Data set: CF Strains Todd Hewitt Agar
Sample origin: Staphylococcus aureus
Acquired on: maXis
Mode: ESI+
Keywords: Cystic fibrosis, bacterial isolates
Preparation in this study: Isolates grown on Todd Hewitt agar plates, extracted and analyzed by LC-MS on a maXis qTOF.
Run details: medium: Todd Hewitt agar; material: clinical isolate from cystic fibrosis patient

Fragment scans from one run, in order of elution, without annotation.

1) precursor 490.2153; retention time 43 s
{"mz": [116.0750, 129.1034, 141.0987, 169.0965, 171.0776, 183.1101, 185.0600, 189.0859, 203.1009, 217.0804, 227.0647, 228.1355, 244.0909, 342.0912], "height": [13, 23, 13, 14, 20, 14, 14, 23, 100, 72, 20, 19, 19, 13]}

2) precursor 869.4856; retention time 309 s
{"mz": [140.0701, 344.1736, 376.2164, 473.2759, 474.2824, 496.3110, 539.1836, 572.3470, 585.8704, 658.7283, 763.9250, 764.4214, 764.9313, 848.4871], "height": [16, 17, 15, 100, 25, 18, 15, 25, 15, 15, 22, 41, 20, 17]}

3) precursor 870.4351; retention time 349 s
{"mz": [129.1010, 205.0972, 206.0932, 333.1932, 334.1940, 432.2604, 474.1648, 587.2515, 588.2527, 700.3320, 717.3878, 718.4005, 787.3771, 870.4373], "height": [28, 25, 17, 100, 22, 17, 51, 42, 24, 25, 26, 23, 21, 86]}

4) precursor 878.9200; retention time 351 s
{"mz": [260.9470, 297.1315, 298.1330, 453.0457, 453.1865, 453.2708, 508.0903, 567.4069, 584.5775, 604.1373, 642.0045, 661.4821, 669.0759, 779.8845], "height": [8, 16, 10, 11, 100, 16, 9, 13, 9, 11, 9, 11, 11, 10]}

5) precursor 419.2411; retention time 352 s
{"mz": [134.0982, 155.0347, 174.0132, 202.1015, 216.1241, 230.9837, 272.0225, 277.7110, 285.1781, 289.1397, 328.1128, 333.2715, 350.0743, 419.2404], "height": [14, 15, 14, 22, 13, 16, 16, 13, 12, 17, 14, 15, 15, 100]}

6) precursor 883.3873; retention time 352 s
{"mz": [101.1076, 135.0012, 311.0769, 355.0987, 366.6543, 394.2225, 419.1801, 453.1878, 453.2374, 454.1920, 455.1877, 587.3351, 631.4056, 774.3487], "height": [8, 9, 8, 10, 8, 9, 9, 100, 17, 61, 19, 8, 10, 8]}

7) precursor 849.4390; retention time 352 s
{"mz": [107.9624, 115.0419, 206.0191, 301.1126, 405.0317, 419.2363, 420.2427, 439.7152, 453.1068, 453.1871, 454.1001, 454.1926, 646.9051, 807.9891], "height": [11, 11, 9, 8, 11, 52, 11, 8, 10, 100, 10, 33, 8, 10]}

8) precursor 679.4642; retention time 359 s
{"mz": [84.0836, 154.1401, 158.0194, 223.0052, 256.0444, 266.9513, 286.0316, 336.4184, 407.2681, 493.0227, 504.1330, 511.8935, 549.1692, 679.4564], "height": [13, 13, 14, 14, 12, 13, 12, 15, 13, 13, 16, 13, 13, 100]}

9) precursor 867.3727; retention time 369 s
{"mz": [437.1962, 438.1931, 453.1684, 453.2687, 454.1718, 455.1743, 456.1709], "height": [8, 3, 100, 2, 23, 12, 2]}

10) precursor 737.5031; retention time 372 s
{"mz": [84.8820, 241.1635, 261.1254, 320.9789, 326.1774, 376.1862, 376.8960, 437.1923, 438.1994, 439.1949, 565.1600, 570.0858, 664.6817, 737.4995], "height": [14, 13, 19, 11, 12, 20, 12, 40, 15, 12, 12, 13, 13, 100]}

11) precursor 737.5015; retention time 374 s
{"mz": [90.0689, 117.0894, 123.1194, 132.9887, 233.0490, 233.1223, 300.2538, 324.1424, 360.1515, 437.1958, 438.1993, 580.1406, 673.3978, 737.5008], "height": [10, 9, 9, 9, 10, 9, 9, 9, 14, 36, 9, 9, 9, 100]}

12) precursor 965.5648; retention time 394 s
{"mz": [278.0718, 349.2596, 408.1858, 409.1891, 410.0665, 410.1937, 410.2448, 411.1886, 412.7450, 595.3281, 596.3290, 634.0399, 687.3660, 689.3715], "height": [4, 4, 4, 100, 4, 28, 5, 5, 4, 14, 6, 4, 4, 4]}

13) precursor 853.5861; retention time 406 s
{"mz": [187.0075, 234.1820, 267.1263, 348.1944, 541.1892, 600.2928, 645.0753, 673.1079, 686.0793, 765.2197, 808.0178, 819.1498, 850.1273, 853.5834], "height": [16, 15, 13, 13, 13, 14, 18, 17, 13, 12, 29, 13, 13, 100]}

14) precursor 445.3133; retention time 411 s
{"mz": [139.1118, 153.1049, 171.1091, 177.1212, 192.9919, 202.1141, 254.9381, 257.0500, 260.8697, 288.1935, 290.1475, 330.1573, 388.1590, 445.3107], "height": [13, 12, 12, 13, 14, 11, 12, 15, 12, 11, 11, 12, 13, 100]}

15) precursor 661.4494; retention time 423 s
{"mz": [115.0311, 148.0459, 226.9527, 241.1510, 245.1436, 321.9160, 345.1667, 390.2182, 407.1786, 449.2874, 569.1838, 619.4139, 659.3260, 661.4494], "height": [11, 10, 10, 12, 11, 10, 14, 10, 10, 10, 11, 10, 10, 100]}

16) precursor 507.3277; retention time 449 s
{"mz": [117.0979, 127.0388, 132.1005, 135.1152, 149.1048, 167.0047, 169.0069, 191.1654, 199.1324, 233.0761, 382.1940, 421.2419, 505.3331, 507.3317], "height": [13, 14, 13, 14, 15, 12, 15, 14, 14, 13, 12, 16, 12, 100]}

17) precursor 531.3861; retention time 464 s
{"mz": [136.0806, 142.9435, 166.8044, 194.9992, 202.1200, 269.1512, 293.1728, 298.1531, 341.3094, 352.2050, 390.2341, 473.3718, 474.2766, 531.3864], "height": [14, 15, 15, 14, 19, 16, 20, 17, 14, 16, 15, 16, 30, 100]}

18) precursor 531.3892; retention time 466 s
{"mz": [120.0876, 121.0633, 161.0020, 244.1239, 298.1635, 308.1945, 328.0012, 358.1944, 365.1560, 366.1859, 406.1888, 419.3307, 474.2777, 531.3848], "height": [8, 7, 7, 8, 9, 9, 7, 9, 10, 8, 7, 7, 9, 100]}

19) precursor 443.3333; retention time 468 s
{"mz": [81.0685, 97.0982, 102.0873, 116.0739, 123.1102, 138.9055, 165.0897, 181.1272, 194.1154, 299.0493, 311.1850, 355.4202, 440.3920, 443.3305], "height": [12, 10, 10, 12, 11, 11, 22, 11, 18, 10, 10, 11, 10, 100]}

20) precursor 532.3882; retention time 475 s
{"mz": [79.0622, 108.0821, 117.0806, 137.1027, 157.1210, 175.1289, 176.1331, 233.1750, 236.1685, 258.9532, 367.2594, 433.2936, 470.3357, 532.3844], "height": [43, 43, 47, 45, 43, 40, 41, 48, 57, 45, 43, 49, 40, 100]}

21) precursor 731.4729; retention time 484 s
{"mz": [206.8902, 244.1299, 245.9660, 298.0603, 327.2777, 344.1555, 352.9738, 365.1519, 367.2709, 377.2270, 378.2326, 378.2722, 431.1157, 673.4124], "height": [8, 8, 8, 8, 9, 8, 8, 12, 9, 100, 43, 12, 10, 9]}

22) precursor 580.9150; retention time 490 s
{"mz": [102.0915, 117.0868, 135.0021, 140.0868, 175.1270, 204.1516, 244.1691, 261.2363, 306.1911, 308.1457, 346.0688, 389.2536, 472.0063, 505.3297], "height": [55, 52, 55, 52, 64, 58, 56, 56, 60, 51, 52, 100, 56, 79]}

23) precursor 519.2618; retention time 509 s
{"mz": [137.1332, 165.0888, 169.0535, 185.1313, 283.2645, 300.2145, 307.1146, 345.2176, 385.8719, 387.2946, 455.3720, 517.3488, 517.3727, 519.2590], "height": [7, 7, 8, 7, 6, 7, 9, 12, 6, 6, 6, 8, 8, 100]}

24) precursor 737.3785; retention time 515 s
{"mz": [80.9508, 177.0953, 244.1648, 272.8171, 415.2301, 465.3685, 565.5140, 579.3900, 608.3288, 628.4134, 679.4216, 679.5483, 680.4176, 735.4537], "height": [21, 17, 13, 14, 16, 13, 24, 18, 14, 15, 100, 15, 73, 15]}

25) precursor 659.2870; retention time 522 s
{"mz": [117.9880, 124.0341, 126.9894, 132.1027, 193.0859, 205.1410, 255.1827, 300.8019, 369.3250, 519.9344, 609.2245, 639.3094, 657.6629, 659.2866], "height": [9, 11, 10, 10, 8, 8, 9, 9, 9, 10, 9, 11, 9, 100]}

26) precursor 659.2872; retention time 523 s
{"mz": [158.9604, 201.1266, 242.1031, 244.1769, 325.1848, 335.2562, 336.1777, 339.1659, 342.1232, 348.3025, 377.2012, 407.1953, 529.3242, 659.2872], "height": [10, 11, 12, 13, 11, 11, 10, 13, 12, 10, 13, 11, 10, 100]}

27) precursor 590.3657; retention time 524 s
{"mz": [109.1056, 216.1387, 234.1496, 280.1551, 333.3151, 365.2587, 418.2175, 459.3142, 474.2834, 478.2403, 530.3442, 531.3452, 588.3524, 590.3658], "height": [15, 17, 20, 54, 14, 15, 31, 17, 16, 22, 31, 18, 15, 100]}

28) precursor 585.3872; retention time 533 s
{"mz": [130.1608, 197.0728, 242.1149, 278.1380, 280.1576, 283.2556, 313.2680, 317.1860, 335.1963, 361.2327, 421.2557, 422.2563, 423.2563, 585.3882], "height": [12, 12, 12, 20, 15, 15, 12, 29, 33, 14, 100, 31, 15, 36]}

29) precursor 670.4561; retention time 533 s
{"mz": [131.0719, 244.1700, 315.2097, 332.1721, 361.2018, 439.2726, 464.7602, 473.2687, 505.3396, 509.2464, 595.2714, 607.4249, 613.2344, 670.4539], "height": [30, 33, 27, 27, 37, 28, 27, 35, 30, 31, 35, 28, 28, 100]}

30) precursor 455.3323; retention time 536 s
{"mz": [107.0882, 161.0422, 186.0031, 199.0875, 241.1599, 249.1124, 251.0773, 298.1942, 328.1774, 387.9478, 419.3222, 424.7702, 437.3044, 455.3328], "height": [13, 19, 16, 13, 14, 13, 12, 13, 12, 15, 15, 12, 12, 100]}

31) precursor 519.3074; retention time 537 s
{"mz": [203.0706, 230.1172, 248.0832, 248.1094, 248.1501, 249.1501, 276.1547, 303.1632, 322.1836, 344.1879, 405.2372, 517.3600, 517.4144, 519.3090], "height": [13, 14, 17, 15, 13, 12, 18, 13, 13, 17, 27, 73, 12, 100]}

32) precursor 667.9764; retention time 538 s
{"mz": [117.0905, 186.1203, 197.0786, 215.1431, 291.2107, 361.2133, 371.1020, 379.2202, 407.2990, 447.2817, 505.3311, 563.3740, 607.4286, 608.4304], "height": [91, 50, 35, 53, 40, 100, 43, 51, 39, 50, 59, 43, 53, 37]}

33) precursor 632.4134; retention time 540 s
{"mz": [348.1339, 408.1767, 413.2578, 460.2656, 518.2879, 521.2840, 570.3693, 571.3861, 572.3917, 573.3904, 574.4091, 576.3765, 630.4001, 632.4131], "height": [12, 9, 10, 19, 9, 10, 14, 10, 54, 15, 9, 10, 21, 100]}

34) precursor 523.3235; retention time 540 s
{"mz": [140.0696, 172.9634, 190.1236, 207.0592, 216.0980, 234.1155, 236.1259, 264.1232, 411.1968, 461.2794, 482.3068, 504.4143, 521.3089, 523.3212], "height": [21, 14, 14, 14, 17, 17, 17, 34, 25, 13, 13, 15, 28, 100]}

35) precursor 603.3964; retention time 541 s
{"mz": [248.1627, 274.1452, 310.1727, 313.1884, 325.2056, 361.2055, 387.2652, 409.3478, 431.2542, 491.2676, 492.2802, 521.3956, 543.3779, 603.3964], "height": [14, 13, 15, 11, 20, 16, 14, 11, 15, 24, 10, 13, 24, 100]}

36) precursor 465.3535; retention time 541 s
{"mz": [116.0761, 133.0917, 141.1073, 143.0813, 149.0951, 190.1201, 218.1746, 237.1213, 242.9573, 308.3094, 353.2403, 388.1476, 463.3073, 465.3503], "height": [12, 11, 14, 11, 11, 10, 10, 18, 11, 11, 11, 10, 15, 100]}

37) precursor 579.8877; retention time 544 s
{"mz": [82.9244, 200.1296, 203.1221, 219.1737, 224.1489, 289.1924, 335.1950, 368.3513, 369.3475, 437.2290, 466.7807, 497.3676, 521.4003, 576.3862], "height": [39, 38, 36, 39, 43, 39, 36, 74, 56, 36, 39, 41, 43, 100]}

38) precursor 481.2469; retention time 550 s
{"mz": [81.0705, 109.0964, 117.0722, 145.1026, 167.0820, 174.1051, 196.8752, 270.9384, 282.1748, 285.1681, 295.1540, 326.9509, 425.1796, 481.2490], "height": [15, 11, 14, 12, 10, 10, 12, 11, 10, 10, 13, 10, 17, 100]}

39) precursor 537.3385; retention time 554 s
{"mz": [107.0840, 183.1615, 185.0773, 193.0474, 209.1311, 213.0752, 219.1043, 255.1411, 263.1155, 296.1488, 366.3034, 477.3086, 535.3236, 537.3392], "height": [14, 15, 16, 17, 16, 58, 18, 17, 15, 26, 15, 26, 38, 100]}

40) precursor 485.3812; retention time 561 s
{"mz": [90.9254, 129.0791, 145.0689, 172.1170, 175.0294, 201.1995, 239.0901, 382.2636, 430.2285, 449.3589, 458.3478, 460.4463, 483.3760, 485.3802], "height": [7, 7, 6, 6, 6, 8, 6, 6, 6, 7, 6, 7, 7, 100]}

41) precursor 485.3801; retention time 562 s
{"mz": [91.0541, 105.0672, 109.0989, 148.0503, 151.1064, 184.8872, 207.0641, 225.1259, 226.9611, 252.1962, 282.1503, 319.0126, 371.7946, 485.3803], "height": [11, 10, 10, 9, 13, 8, 8, 9, 12, 10, 10, 12, 9, 100]}

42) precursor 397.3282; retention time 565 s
{"mz": [142.8270, 176.0699, 176.9679, 190.9071, 198.9950, 228.1193, 276.1693, 314.7410, 352.3952, 357.0041, 359.2877, 377.3321, 379.2964, 397.3273], "height": [9, 9, 9, 8, 9, 8, 10, 10, 8, 10, 15, 8, 10, 100]}

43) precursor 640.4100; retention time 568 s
{"mz": [87.0436, 88.0446, 145.0834, 169.1904, 183.2023, 203.1268, 224.1405, 301.9825, 349.1672, 373.4420, 433.2816, 536.4229, 580.4232, 640.4104], "height": [37, 18, 18, 17, 15, 15, 15, 15, 15, 15, 17, 16, 15, 100]}

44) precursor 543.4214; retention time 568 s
{"mz": [128.0680, 139.0760, 156.0611, 167.0720, 183.0627, 185.0802, 209.0807, 258.1333, 259.1967, 294.8567, 370.2476, 434.2480, 483.3836, 543.4242], "height": [26, 57, 27, 31, 44, 45, 27, 30, 22, 33, 29, 31, 25, 100]}

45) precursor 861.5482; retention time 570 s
{"mz": [267.1281, 415.1722, 416.1822, 471.2342, 472.2397, 527.2969, 563.2291, 564.2263, 565.5152, 581.2404, 619.2845, 675.3531, 731.4061, 732.4169], "height": [28, 100, 36, 64, 32, 85, 37, 34, 28, 47, 28, 30, 33, 31]}

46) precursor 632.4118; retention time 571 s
{"mz": [169.0504, 211.0984, 244.1281, 266.1377, 267.1478, 288.1257, 293.1695, 308.1497, 309.1528, 460.2671, 520.2866, 572.3946, 630.3898, 632.4103], "height": [9, 17, 17, 13, 10, 11, 20, 12, 10, 10, 12, 19, 10, 100]}

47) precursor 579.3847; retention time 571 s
{"mz": [79.0585, 102.0671, 109.1032, 177.0601, 251.1084, 314.1480, 341.1960, 346.7931, 353.1823, 406.2638, 465.2445, 468.2678, 577.3694, 579.3835], "height": [23, 20, 22, 21, 18, 24, 18, 19, 18, 18, 77, 52, 100, 99]}

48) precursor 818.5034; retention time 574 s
{"mz": [140.8875, 184.1016, 206.1401, 249.1183, 283.8260, 286.2727, 332.1859, 351.2013, 566.0995, 646.3472, 757.5035, 758.4905, 816.5132, 818.4996], "height": [15, 13, 12, 13, 12, 13, 13, 14, 14, 11, 12, 37, 12, 100]}

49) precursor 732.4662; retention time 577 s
{"mz": [55.9264, 118.0829, 260.1600, 304.1555, 306.1714, 307.1734, 326.1205, 371.1863, 458.2647, 591.5284, 672.4394, 676.4470, 730.4468, 732.4669], "height": [6, 6, 11, 8, 15, 9, 6, 6, 6, 6, 16, 9, 19, 100]}

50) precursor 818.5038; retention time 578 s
{"mz": [133.0847, 218.1274, 284.8160, 287.1888, 350.1979, 372.1864, 392.2018, 435.2406, 565.5186, 590.2962, 706.3889, 758.4811, 816.6511, 818.4996], "height": [12, 11, 16, 18, 10, 10, 14, 11, 15, 11, 11, 14, 16, 100]}

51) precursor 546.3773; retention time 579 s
{"mz": [112.0108, 181.0441, 183.0632, 188.0366, 214.9040, 221.7804, 222.1090, 293.1723, 294.1734, 377.1870, 391.2796, 434.2599, 437.2522, 546.3778], "height": [15, 29, 13, 14, 12, 12, 39, 100, 15, 14, 12, 23, 14, 45]}

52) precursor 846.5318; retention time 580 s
{"mz": [218.1040, 377.2199, 394.2261, 443.2401, 477.3156, 506.2814, 565.3723, 783.5084, 784.5378, 786.5186, 787.5159, 843.5271, 844.5286, 846.5264], "height": [11, 11, 12, 11, 15, 11, 12, 19, 15, 14, 13, 21, 26, 100]}

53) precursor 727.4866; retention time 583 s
{"mz": [306.1670, 307.1753, 324.1743, 361.2130, 362.2168, 388.2468, 558.3726, 560.3907, 561.3790, 685.4243, 686.4411, 689.5021, 725.4694, 727.4869], "height": [38, 16, 17, 37, 23, 43, 17, 44, 17, 33, 20, 17, 21, 100]}

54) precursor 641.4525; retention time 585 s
{"mz": [205.1698, 216.1353, 280.1545, 289.1894, 293.1693, 298.1630, 317.1848, 335.1972, 391.2740, 477.3172, 477.3800, 478.3212, 479.3257, 641.4525], "height": [10, 10, 21, 9, 9, 12, 20, 20, 11, 100, 9, 34, 14, 42]}

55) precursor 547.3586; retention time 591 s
{"mz": [63.0766, 134.0936, 157.0811, 189.0175, 219.1917, 220.1819, 263.1787, 291.1726, 301.1399, 391.2953, 413.2667, 414.2688, 414.3386, 545.3879], "height": [18, 13, 49, 23, 13, 17, 25, 18, 23, 16, 100, 21, 13, 13]}

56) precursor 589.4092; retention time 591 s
{"mz": [99.0830, 132.1029, 171.1016, 172.0964, 198.1155, 199.1307, 200.1352, 260.1289, 286.1451, 413.2621, 416.2872, 497.2840, 506.3535, 587.5540], "height": [10, 9, 8, 8, 8, 100, 21, 9, 9, 16, 8, 8, 8, 8]}

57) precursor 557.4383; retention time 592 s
{"mz": [124.0938, 167.0945, 205.1664, 209.1174, 239.0562, 271.1880, 289.1968, 388.2469, 443.2734, 448.2614, 518.2494, 554.8897, 555.4117, 557.4377], "height": [8, 8, 9, 10, 8, 8, 10, 9, 9, 12, 8, 8, 9, 100]}

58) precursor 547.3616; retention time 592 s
{"mz": [133.0664, 147.0437, 147.1208, 156.8392, 157.0834, 158.0809, 235.1534, 275.0997, 277.1974, 301.1413, 413.2624, 414.2764, 431.2765, 545.3267], "height": [16, 14, 13, 13, 100, 39, 14, 14, 16, 36, 77, 40, 14, 15]}

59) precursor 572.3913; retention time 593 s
{"mz": [147.1160, 181.1334, 202.1180, 220.1300, 230.1209, 248.1273, 288.1165, 317.1635, 400.2466, 460.2696, 461.2793, 512.3745, 570.3605, 572.3904], "height": [9, 10, 26, 10, 11, 36, 10, 10, 18, 15, 12, 27, 10, 100]}

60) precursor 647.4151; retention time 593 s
{"mz": [176.0566, 235.1354, 263.1190, 280.1496, 281.1372, 282.1407, 343.1971, 413.2674, 538.3344, 587.3911, 587.4263, 588.3943, 645.4367, 647.4116], "height": [16, 17, 28, 17, 64, 19, 21, 22, 16, 18, 20, 20, 38, 100]}

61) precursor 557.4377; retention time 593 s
{"mz": [208.1042, 208.1314, 239.0562, 251.1271, 253.1795, 301.1433, 335.1937, 386.2237, 417.2879, 443.2800, 447.2501, 498.3541, 555.4061, 557.4354], "height": [12, 13, 13, 9, 9, 11, 12, 13, 10, 14, 13, 24, 16, 100]}

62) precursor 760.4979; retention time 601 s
{"mz": [149.0661, 283.1177, 283.8101, 293.1707, 323.1124, 339.1762, 352.1753, 354.3350, 644.5007, 699.4813, 700.4714, 758.4803, 758.5167, 760.4981], "height": [11, 17, 12, 16, 15, 11, 10, 11, 15, 17, 12, 31, 12, 100]}

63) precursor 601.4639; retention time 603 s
{"mz": [86.0994, 184.8857, 200.9627, 239.0654, 277.1808, 284.8067, 322.1584, 362.2401, 375.2224, 421.2559, 434.2973, 504.0382, 598.2924, 601.4620], "height": [8, 6, 7, 6, 6, 7, 6, 6, 6, 14, 12, 6, 6, 100]}

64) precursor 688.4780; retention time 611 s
{"mz": [157.1189, 235.1655, 250.1519, 251.0957, 391.2632, 519.2876, 522.4029, 576.3516, 580.3395, 628.4658, 685.4303, 685.5947, 686.4526, 688.4716], "height": [5, 5, 5, 7, 5, 6, 5, 7, 7, 6, 5, 5, 15, 100]}

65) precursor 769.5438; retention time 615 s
{"mz": [306.1703, 316.1578, 334.1637, 335.1688, 352.1730, 406.2225, 408.2404, 627.4410, 713.5005, 714.4980, 736.5524, 767.4497, 767.4914, 767.5244], "height": [34, 26, 100, 41, 78, 35, 49, 27, 28, 44, 28, 26, 49, 45]}

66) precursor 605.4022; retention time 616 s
{"mz": [179.0726, 192.1173, 249.1812, 322.1632, 335.2747, 381.1628, 439.1987, 493.2792, 494.2757, 495.2631, 551.3262, 602.4409, 603.4051, 605.4000], "height": [13, 9, 14, 12, 11, 11, 10, 20, 15, 23, 12, 13, 19, 100]}

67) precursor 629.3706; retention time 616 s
{"mz": [175.0345, 225.0748, 230.8533, 366.7449, 411.2760, 432.2328, 516.3648, 521.2946, 543.7955, 544.3701, 583.4384, 584.4440, 627.4291, 629.3734], "height": [11, 14, 11, 11, 12, 15, 21, 18, 12, 12, 17, 11, 27, 100]}

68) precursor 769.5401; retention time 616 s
{"mz": [51.0159, 290.1236, 332.1461, 334.1641, 352.1743, 353.1788, 361.2379, 421.2549, 422.2572, 430.2827, 487.3531, 605.3862, 712.4791, 769.5327], "height": [21, 28, 35, 61, 50, 22, 22, 67, 24, 34, 28, 26, 36, 100]}

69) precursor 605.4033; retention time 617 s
{"mz": [179.0696, 197.0755, 207.0634, 221.1225, 225.0760, 306.2380, 322.1677, 433.2784, 434.2783, 490.3163, 493.2723, 602.4401, 603.4403, 605.4010], "height": [12, 12, 9, 11, 23, 9, 13, 9, 15, 10, 18, 36, 19, 100]}

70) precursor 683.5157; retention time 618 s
{"mz": [244.1330, 251.0903, 262.1439, 290.1372, 306.1337, 308.1476, 309.1511, 364.2107, 383.2140, 519.3601, 520.3673, 626.4422, 628.4537, 681.4562], "height": [30, 21, 18, 35, 43, 100, 20, 17, 17, 28, 29, 36, 33, 17]}

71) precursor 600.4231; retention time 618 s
{"mz": [207.0601, 225.0749, 265.1279, 282.2742, 306.2417, 421.2543, 488.3010, 489.2959, 490.3150, 490.3835, 491.3244, 598.4329, 598.8778, 600.4245], "height": [26, 18, 14, 16, 25, 41, 53, 22, 84, 14, 30, 16, 14, 100]}

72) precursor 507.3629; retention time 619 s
{"mz": [115.8810, 161.1352, 177.0838, 203.1778, 221.1173, 251.1397, 305.2550, 334.8001, 353.2307, 394.2094, 395.2429, 396.2390, 505.3413, 507.3623], "height": [14, 14, 13, 14, 14, 13, 13, 13, 13, 13, 30, 17, 37, 100]}

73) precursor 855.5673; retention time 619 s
{"mz": [314.2113, 369.2258, 379.2179, 387.2274, 397.2148, 415.2234, 421.2624, 433.2286, 686.4562, 688.4872, 690.4796, 691.4394, 851.5279, 855.5671], "height": [22, 30, 20, 35, 19, 26, 25, 23, 32, 20, 25, 18, 27, 100]}

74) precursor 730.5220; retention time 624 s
{"mz": [97.0629, 118.0849, 137.1095, 173.1511, 343.1524, 357.2690, 512.3821, 598.3597, 618.3964, 727.4742, 727.9836, 728.4663, 728.5023, 730.5207], "height": [10, 16, 10, 11, 11, 12, 10, 10, 15, 14, 16, 20, 17, 100]}

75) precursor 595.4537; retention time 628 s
{"mz": [190.0863, 255.1695, 262.1138, 264.1184, 310.3041, 350.1235, 406.1850, 407.1854, 408.1893, 525.2870, 589.2380, 593.3647, 593.7217, 595.4509], "height": [19, 20, 34, 56, 35, 26, 54, 20, 19, 26, 25, 23, 20, 100]}

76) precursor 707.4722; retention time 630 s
{"mz": [117.0935, 121.0632, 134.9973, 318.1320, 336.1486, 345.1776, 423.1859, 548.7069, 624.4838, 647.4772, 704.9694, 705.4606, 705.5134, 707.4716], "height": [10, 13, 9, 9, 11, 10, 10, 11, 11, 9, 16, 28, 19, 100]}

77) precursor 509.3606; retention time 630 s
{"mz": [107.9676, 182.8954, 208.0755, 243.1245, 270.9739, 275.1293, 304.9778, 311.2763, 371.1747, 397.2340, 493.3704, 507.3105, 507.5612, 509.3590], "height": [16, 13, 13, 21, 12, 13, 13, 15, 23, 35, 17, 13, 16, 100]}

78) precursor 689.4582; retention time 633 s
{"mz": [86.0968, 93.0665, 182.9491, 197.0840, 263.1253, 309.1342, 333.2056, 378.2860, 465.2232, 685.4263, 686.4494, 686.5121, 687.4594, 689.4608], "height": [10, 8, 8, 8, 11, 14, 8, 10, 9, 9, 20, 11, 23, 100]}

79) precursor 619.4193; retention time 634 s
{"mz": [87.0460, 135.1179, 153.0611, 191.1411, 304.2224, 481.2775, 507.2918, 508.3004, 508.3559, 560.4111, 616.4013, 616.5876, 617.4641, 619.4186], "height": [9, 9, 10, 9, 10, 9, 13, 10, 9, 9, 9, 9, 11, 100]}

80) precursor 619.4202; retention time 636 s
{"mz": [89.0624, 177.0715, 203.1845, 223.1272, 226.9517, 310.1385, 348.0989, 504.3255, 507.3009, 559.5171, 573.3640, 617.4499, 617.4859, 619.4208], "height": [13, 11, 10, 11, 10, 11, 11, 10, 27, 14, 11, 11, 11, 100]}

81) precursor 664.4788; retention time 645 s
{"mz": [278.1451, 336.2175, 380.2072, 390.2637, 396.2375, 440.2269, 440.2983, 492.3307, 551.3790, 552.3511, 553.3525, 661.4713, 662.4951, 664.4802], "height": [13, 12, 11, 11, 16, 19, 12, 17, 10, 52, 16, 15, 65, 100]}

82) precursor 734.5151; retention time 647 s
{"mz": [133.0665, 134.9997, 237.1178, 323.0978, 348.1809, 420.9482, 448.9758, 456.2205, 460.3042, 510.2524, 565.0275, 622.3953, 732.5645, 734.5178], "height": [14, 18, 15, 17, 21, 15, 16, 15, 19, 14, 16, 20, 21, 100]}

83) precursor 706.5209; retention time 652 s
{"mz": [106.9482, 117.0933, 306.1325, 324.1422, 460.3191, 482.2725, 483.2730, 594.4001, 594.4797, 595.4025, 646.4683, 702.5038, 703.5168, 706.5219], "height": [9, 17, 11, 9, 9, 18, 17, 33, 9, 18, 10, 35, 11, 100]}

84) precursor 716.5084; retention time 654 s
{"mz": [140.9724, 265.0801, 265.1409, 266.0772, 312.0355, 322.2149, 335.2173, 336.2229, 391.2838, 519.3624, 555.4132, 603.4041, 702.3976, 716.5081], "height": [11, 11, 11, 11, 13, 12, 72, 13, 46, 29, 12, 17, 21, 100]}

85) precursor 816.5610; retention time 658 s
{"mz": [216.9196, 293.1777, 322.1622, 344.1960, 362.1588, 366.1992, 376.2747, 379.1625, 398.1922, 553.3959, 754.5264, 759.5148, 814.5479, 816.5626], "height": [9, 10, 10, 9, 10, 15, 9, 9, 9, 15, 10, 9, 41, 100]}

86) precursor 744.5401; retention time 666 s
{"mz": [137.1356, 158.9895, 233.0703, 233.1886, 286.8323, 336.9218, 341.2303, 366.1713, 632.4103, 633.4208, 685.5267, 688.5173, 742.5251, 744.5400], "height": [12, 12, 12, 16, 10, 12, 11, 12, 14, 11, 11, 13, 20, 100]}

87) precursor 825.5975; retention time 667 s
{"mz": [332.1476, 334.1622, 335.1688, 350.1678, 352.1732, 353.1719, 369.9113, 389.2049, 457.2986, 465.3042, 520.0106, 768.5433, 770.5576, 825.6003], "height": [32, 64, 44, 40, 64, 55, 33, 34, 32, 33, 39, 42, 56, 100]}

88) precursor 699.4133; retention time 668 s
{"mz": [132.9859, 133.0867, 181.0822, 226.9470, 362.9246, 383.1340, 497.3604, 548.3101, 568.3575, 574.4639, 589.2904, 620.4172, 645.3602, 699.4127], "height": [4, 4, 4, 6, 5, 4, 5, 4, 5, 4, 9, 4, 10, 100]}

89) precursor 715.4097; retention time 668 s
{"mz": [158.9622, 237.0712, 243.9337, 273.0816, 393.1523, 451.2099, 479.3711, 491.3139, 647.4496, 649.4638, 651.4694, 669.3979, 670.4047, 671.4258], "height": [13, 15, 22, 17, 14, 13, 18, 13, 16, 17, 15, 100, 51, 19]}

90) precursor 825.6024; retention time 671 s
{"mz": [260.8022, 276.1293, 316.1480, 333.1505, 334.1666, 335.1691, 352.1741, 354.1737, 391.2592, 768.5460, 769.5670, 770.5569, 822.5568, 825.6082], "height": [39, 37, 46, 39, 88, 37, 74, 58, 40, 100, 44, 48, 59, 93]}

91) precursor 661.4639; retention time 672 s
{"mz": [137.0582, 176.0697, 181.1195, 200.9509, 214.1725, 233.1894, 265.1667, 295.1846, 306.2316, 389.7891, 477.3179, 549.3338, 551.3746, 661.4657], "height": [11, 11, 11, 12, 11, 10, 11, 14, 11, 11, 15, 14, 12, 100]}
